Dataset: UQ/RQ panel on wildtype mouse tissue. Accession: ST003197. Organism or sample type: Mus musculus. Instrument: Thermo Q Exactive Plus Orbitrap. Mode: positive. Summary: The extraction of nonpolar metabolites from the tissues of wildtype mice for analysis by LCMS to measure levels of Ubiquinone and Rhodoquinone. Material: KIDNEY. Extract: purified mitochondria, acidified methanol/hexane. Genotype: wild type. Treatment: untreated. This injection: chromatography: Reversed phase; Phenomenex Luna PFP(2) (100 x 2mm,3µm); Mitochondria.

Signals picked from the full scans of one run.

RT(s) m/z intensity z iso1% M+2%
1 730.557 6.8e4 - - -
1 850.493 3.9e4 - - -
2 826.478 4.1e4 - - -
2 722.594 3.9e4 - - -
2 839.521 7.7e4 - - -
2 808.028 3.6e4 - - -
2 966.486 4.3e4 - - -
2 894.524 3.4e4 - - -
2 878.567 5.7e4 - - -
3 749.534 6.5e4 - - -
3 881.583 4.3e4 - - -
3 931.576 4.1e4 - - -
3 927.519 3.4e4 - - -
3 853.503 6.5e4 - - -
3 860.511 5.4e4 - - -
3 864.616 5.1e4 - - -
3 800.039 3.6e4 - - -
3 769.095 3.3e4 - - -
3 850.499 4.4e4 - - -
3 722.591 4.3e4 - - -
3 890.606 5.9e4 - - -
3 842.602 3.3e4 - - -
3 957.522 6.7e4 - - -
4 853.513 8.0e4 - - -
4 862.623 4.3e4 - - -
4 884.750 3.3e4 - - -
4 731.584 4.2e4 - - -
4 966.490 3.9e4 - - -
4 882.485 3.9e4 - - -
4 935.528 3.3e4 - - -
4 845.548 3.4e4 - - -
4 765.526 6.0e4 - - -
4 874.503 3.9e4 - - -
5 877.552 5.8e4 - - -
5 817.733 7.1e4 - - -
5 878.543 4.4e4 - - -
5 934.533 7.4e4 - - -
5 731.597 5.1e4 - - -
5 881.589 4.6e4 - - -
5 722.596 4.4e4 - - -
5 769.405 4.2e4 - - -
5 875.507 3.2e4 - - -
5 863.584 5.5e4 - - -
5 824.614 3.2e4 - - -
5 839.541 5.1e4 - - -
6 877.541 5.7e4 - - -
6 842.597 4.6e4 - - -
6 749.533 5.5e4 - - -
6 913.584 7.2e4 - - -
6 894.517 4.1e4 - - -
6 826.478 4.5e4 - - -
6 934.524 6.9e4 - - -
6 874.501 4.8e4 - - -
7 864.603 6.6e4 - - -
7 846.491 3.4e4 - - -
7 890.587 5.9e4 - - -
7 862.621 5.0e4 - - -
7 860.518 4.3e4 - - -
7 731.594 4.4e4 - - -
7 859.534 8.4e4 - - -
7 908.535 4.4e4 - - -
7 884.750 3.7e4 - - -
7 834.245 3.6e4 - - -
7 749.515 6.9e4 - - -
7 870.490 4.7e4 - - -
7 739.544 5.6e4 - - -
7 891.467 4.0e4 - - -
7 914.573 3.2e4 - - -
8 839.519 8.0e4 - - -
8 866.457 6.3e4 - - -
8 952.770 3.4e4 - - -
8 890.606 6.2e4 - - -
8 958.521 4.2e4 - - -
8 859.523 9.2e4 - - -
8 882.489 4.1e4 - - -
8 842.591 3.9e4 - - -
8 944.488 3.7e4 - - -
8 769.010 4.2e4 - - -
8 800.042 4.3e4 - - -
8 935.539 4.0e4 - - -
8 866.475 4.5e4 - - -
8 831.570 1.2e5 - - -
8 864.588 4.5e4 - - -
9 722.610 5.5e4 - - -
9 925.745 3.3e4 - - -
9 792.276 4.5e4 - - -
9 890.588 4.4e4 - - -
9 894.513 3.5e4 - - -
9 730.565 8.1e4 - - -
9 878.576 5.2e4 - - -
9 927.522 3.7e4 - - -
9 834.242 3.4e4 - - -
10 859.541 7.8e4 - - -
10 877.538 4.6e4 - - -
10 863.582 5.0e4 - - -
10 866.475 4.7e4 - - -
10 706.535 4.3e4 - - -
10 903.576 4.2e4 - - -
10 859.527 9.4e4 - - -
10 769.852 7.7e4 - - -
10 825.473 5.8e4 - - -
10 958.523 4.4e4 - - -
10 864.604 6.1e4 - - -
10 731.592 4.9e4 - - -
10 862.620 4.6e4 - - -
10 881.601 7.3e4 - - -
10 934.527 7.3e4 1 51 -
10 753.559 5.8e4 - - -
10 890.460 5.4e4 - - -
10 773.583 3.4e4 - - -
11 842.597 3.3e4 - - -
11 877.549 6.2e4 1 71 -
11 890.608 5.4e4 - - -
11 908.523 4.7e4 - - -
11 931.576 4.0e4 - - -
11 926.530 5.4e4 - - -
12 722.593 5.7e4 - - -
12 877.541 5.7e4 - - -
12 850.500 4.3e4 - - -
12 913.577 7.5e4 1 46 -
12 878.569 4.8e4 - - -
12 823.477 1.0e5 - - -
12 890.458 5.1e4 - - -
12 882.499 5.0e4 - - -
12 886.542 6.5e4 - - -
12 866.458 6.3e4 - - -
12 768.099 3.5e4 - - -
12 848.626 3.4e4 - - -
12 935.541 3.3e4 - - -
12 931.594 3.5e4 - - -
13 890.584 5.8e4 - - -
13 749.533 5.2e4 - - -
13 731.608 5.5e4 - - -
13 927.518 3.8e4 - - -
13 863.582 5.5e4 - - -
13 859.524 9.7e4 - - -
13 943.488 5.0e4 - - -
13 850.491 3.6e4 - - -
13 839.520 6.9e4 - - -
13 881.589 4.6e4 - - -
14 877.548 6.1e4 - - -
14 935.545 4.1e4 - - -
14 731.591 4.8e4 - - -
14 875.504 3.8e4 - - -
14 958.522 3.6e4 - - -
14 862.620 4.6e4 - - -
15 845.550 3.4e4 - - -
15 863.590 5.3e4 - - -
15 834.245 3.8e4 - - -
15 817.733 7.7e4 - - -
15 890.585 5.9e4 - - -
15 765.626 3.8e4 - - -
16 826.463 4.6e4 - - -
16 860.513 6.5e4 - - -
16 934.529 7.7e4 - - -
16 749.511 6.1e4 - - -
16 850.487 3.4e4 - - -
16 850.503 3.9e4 - - -
16 931.574 4.2e4 - - -
16 773.598 3.7e4 - - -
16 825.473 6.9e4 1 65 -
17 722.610 5.8e4 - - -
17 878.568 4.4e4 - - -
17 864.602 8.7e4 1 43 -
17 834.241 4.2e4 - - -
17 927.524 3.4e4 - - -
17 861.550 3.5e4 - - -
17 833.719 3.5e4 - - -
17 908.530 4.5e4 - - -
17 769.180 4.0e4 - - -
17 749.531 4.5e4 - - -
17 870.490 4.5e4 - - -
17 861.532 4.1e4 - - -
18 631.553 4.0e4 - - -
18 931.589 4.0e4 - - -
18 768.100 3.8e4 - - -
18 876.552 1.1e5 - - -
18 722.594 4.4e4 - - -
18 935.534 4.0e4 - - -
18 944.489 4.6e4 - - -
18 773.553 3.6e4 - - -
19 890.585 4.8e4 - - -
19 878.557 4.2e4 - - -
19 912.743 3.5e4 - - -
19 867.460 4.4e4 - - -
19 894.527 3.3e4 - - -
19 976.774 3.8e4 - - -
19 749.517 6.4e4 - - -
19 860.510 5.4e4 - - -
19 850.501 4.0e4 - - -
19 957.522 6.1e4 - - -
19 891.466 3.5e4 - - -
19 731.594 6.0e4 - - -
19 841.571 4.9e4 - - -
19 903.586 4.6e4 - - -
20 769.266 9.2e4 - - -
20 792.277 4.6e4 - - -
20 722.609 5.3e4 - - -
20 862.623 4.6e4 - - -
20 865.606 4.2e4 - - -
